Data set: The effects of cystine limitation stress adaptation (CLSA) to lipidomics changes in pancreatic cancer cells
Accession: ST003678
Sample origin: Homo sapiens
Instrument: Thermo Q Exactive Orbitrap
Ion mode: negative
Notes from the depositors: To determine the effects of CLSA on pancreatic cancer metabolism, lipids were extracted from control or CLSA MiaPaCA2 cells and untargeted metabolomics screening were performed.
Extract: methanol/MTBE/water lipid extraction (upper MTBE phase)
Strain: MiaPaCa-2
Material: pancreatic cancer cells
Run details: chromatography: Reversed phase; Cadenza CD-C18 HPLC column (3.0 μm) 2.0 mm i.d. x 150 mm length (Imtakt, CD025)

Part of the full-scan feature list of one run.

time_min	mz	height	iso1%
22.53	868.6136	5.4e5	69
22.53	613.5079	5.4e5	-
22.53	158.9764	5.3e5	-
22.53	273.0981	4.9e5	-
22.53	257.9394	3.3e5	-
22.53	884.6450	3.1e5	-
22.53	187.0620	2.4e5	-
22.53	682.5314	2.3e5	-
22.53	259.0824	2.0e5	-
22.53	215.0568	1.8e5	-
22.53	203.0569	1.7e5	-
22.53	838.5646	1.6e5	41
22.53	176.9989	1.6e5	-
22.53	199.0620	1.3e5	-
22.53	219.0879	1.0e5	-
22.53	211.0983	9.8e4	-
22.53	491.4836	8.1e4	-
22.53	477.1982	7.3e4	-
22.53	673.4860	7.2e4	-
22.53	377.1823	7.2e4	-
22.58	826.6460	5.7e5	-
22.58	215.0930	5.6e5	-
22.58	231.0878	5.0e5	-
22.58	245.1034	3.5e5	18
22.58	248.9608	3.3e5	-
22.58	920.6832	2.8e5	87
22.58	629.4947	2.6e5	-
22.58	917.6173	2.6e5	72
22.58	255.0877	2.5e5	-
22.58	287.1140	2.4e5	-
22.58	831.6641	2.3e5	-
22.58	204.9737	2.0e5	-
22.58	683.5332	2.0e5	-
22.58	175.0620	1.9e5	-
22.58	161.0465	1.9e5	-
22.58	189.0413	1.7e5	-
22.58	217.0723	1.5e5	-
22.58	229.0721	1.5e5	-
22.58	493.4997	1.5e5	-
22.58	914.6164	1.5e5	-
22.58	189.0777	1.4e5	-
22.58	259.9361	1.2e5	-
22.58	393.1775	1.1e5	-
22.58	764.5869	1.1e5	-
22.58	241.0723	9.8e4	-
22.58	159.0308	9.4e4	-
22.58	233.1035	9.2e4	-
22.58	165.0202	8.6e4	-
22.58	283.2645	7.4e4	-
22.58	269.1760	7.0e4	-
22.58	285.2074	6.9e4	-
22.58	301.0120	6.4e4	-
22.64	742.5790	5.8e5	59
22.64	656.5134	4.5e5	38
22.64	830.6092	1.7e5	46
22.64	884.6064	1.0e5	-
22.64	231.1242	9.4e4	-
22.64	1028.7314	8.7e4	-
22.64	519.0269	8.6e4	-
22.69	624.5604	4.9e5	-
22.69	690.5477	3.8e5	56
22.69	783.6389	9.7e4	-
22.69	269.1031	9.5e4	-
22.69	369.0363	9.0e4	-
22.69	190.0155	7.7e4	-
22.69	327.1455	7.3e4	-
22.69	335.0142	7.0e4	-
22.69	362.1546	6.5e4	-
22.69	565.0500	6.3e4	-
22.75	911.6544	5.1e5	50
22.75	857.6833	2.8e5	62
22.75	291.0076	2.3e5	-
22.75	869.6848	2.0e5	-
22.75	916.5719	1.7e5	-
22.75	402.0071	1.2e5	-
22.75	795.6167	1.2e5	-
22.75	884.5699	1.0e5	-
22.78	894.6659	6.0e5	62
22.78	498.7846	2.8e5	-
22.78	865.5877	2.4e5	61
22.78	276.9919	1.5e5	-
22.78	1161.7398	1.4e5	71
22.78	146.9397	1.3e5	-
22.78	487.0205	9.0e4	-
22.78	455.0144	8.7e4	-
22.78	144.0676	8.5e4	-
22.78	253.1085	8.2e4	-
22.78	405.2137	7.0e4	-
22.78	287.0327	7.0e4	-
22.78	212.9799	6.3e4	-
22.78	192.9295	6.3e4	-
22.78	533.0423	5.3e4	-
22.84	596.5640	5.5e5	-
22.84	190.9293	4.7e5	-
22.84	732.5586	3.1e5	30
22.84	810.6075	2.3e5	58
22.84	622.5811	2.3e5	-
22.84	630.4984	2.1e5	-
22.84	852.5807	1.7e5	-
22.84	371.1719	6.2e4	-
22.84	339.0088	6.1e4	-
22.84	203.0345	6.0e4	-
22.84	551.0329	5.6e4	-
22.84	473.0057	5.3e4	-
22.84	467.0152	5.0e4	-
22.89	768.5971	4.3e5	51
22.89	820.6113	4.3e5	-
22.89	162.9834	1.8e5	-
22.89	790.5658	1.4e5	61
22.89	822.5685	1.1e5	-
22.89	894.9499	1.0e5	-
22.89	186.0861	8.1e4	-
22.89	257.0058	6.5e4	-
22.89	163.0411	5.9e4	-
22.89	249.0983	5.7e4	-
22.89	211.1347	5.6e4	-
22.89	187.1348	5.5e4	-
22.89	644.9627	4.8e4	-
22.94	213.0388	1.4e5	-
22.94	674.6139	1.3e5	-
22.94	232.9319	1.0e5	-
22.94	533.2609	9.4e4	-
22.94	213.1504	8.2e4	-
22.94	303.0079	8.1e4	-
22.94	742.5450	8.0e4	-
22.94	191.0145	7.6e4	-
22.94	385.0115	7.0e4	-
22.94	287.1503	6.9e4	-
22.94	429.1774	6.7e4	-
22.94	271.0012	6.5e4	-
22.99	805.6488	2.8e5	53
22.99	257.1399	1.4e5	-
22.99	1187.7536	1.3e5	-
22.99	255.1969	1.0e5	-
22.99	180.9903	9.9e4	-
22.99	291.1089	9.5e4	-
22.99	321.1560	8.3e4	-
22.99	387.2029	8.0e4	-
22.99	593.2833	7.6e4	-
22.99	491.2503	7.5e4	-
22.99	301.1661	7.3e4	-
22.99	332.2813	7.2e4	-
22.99	433.0122	6.8e4	-
22.99	577.2882	6.6e4	-
22.99	274.1378	5.9e4	-
22.99	385.0308	5.7e4	-
23.05	937.6793	2.5e5	-
23.05	824.5831	2.1e5	-
23.05	329.1248	1.3e5	-
23.05	826.5628	1.3e5	-
23.05	419.0333	1.2e5	-
23.05	283.1917	1.1e5	-
23.05	291.1453	9.4e4	-
23.05	276.0350	9.3e4	-
23.05	188.1018	8.7e4	-
23.05	371.0152	8.3e4	-
23.05	260.1222	8.1e4	-
23.05	483.0457	7.9e4	-
23.05	290.1330	7.1e4	-
23.05	174.0860	6.9e4	-
23.05	213.0160	6.9e4	-
23.05	269.1760	6.8e4	-
23.05	275.1503	6.8e4	-
23.05	383.0155	6.8e4	-
23.05	561.0379	5.8e4	-
23.11	796.5527	4.6e5	56
23.11	962.6924	1.7e5	46
23.11	151.0887	1.4e5	-
23.11	420.1965	9.0e4	-
23.11	451.0393	8.5e4	-
23.11	152.0363	8.1e4	-
23.11	326.9892	8.1e4	-
23.11	255.2334	7.1e4	-
23.16	696.6196	2.2e5	-
23.16	206.9735	2.1e5	-
23.16	433.1722	1.5e5	-
23.16	318.1282	1.3e5	-
23.16	205.0724	1.3e5	-
23.16	333.0184	9.5e4	-
23.22	856.6141	5.1e5	43
23.22	289.1296	4.8e5	-
23.22	1132.7696	2.1e5	-
23.22	391.1981	1.9e5	-
23.22	329.1611	1.6e5	-
23.22	154.9752	1.1e5	-
23.22	307.1404	9.8e4	-
23.22	172.0989	9.3e4	-
23.22	654.5647	9.2e4	-
23.22	444.9733	9.1e4	-
23.22	375.2031	9.0e4	-
23.22	565.2515	9.0e4	-
23.22	827.5670	8.1e4	-
23.22	404.2021	4.9e4	-
23.22	567.2670	4.9e4	-
23.22	264.9917	4.9e4	-
23.27	870.6631	4.0e5	75
23.27	768.5975	4.0e5	64
23.27	790.6620	3.2e5	-
23.27	247.0826	3.2e5	-
23.27	549.2552	1.2e5	-
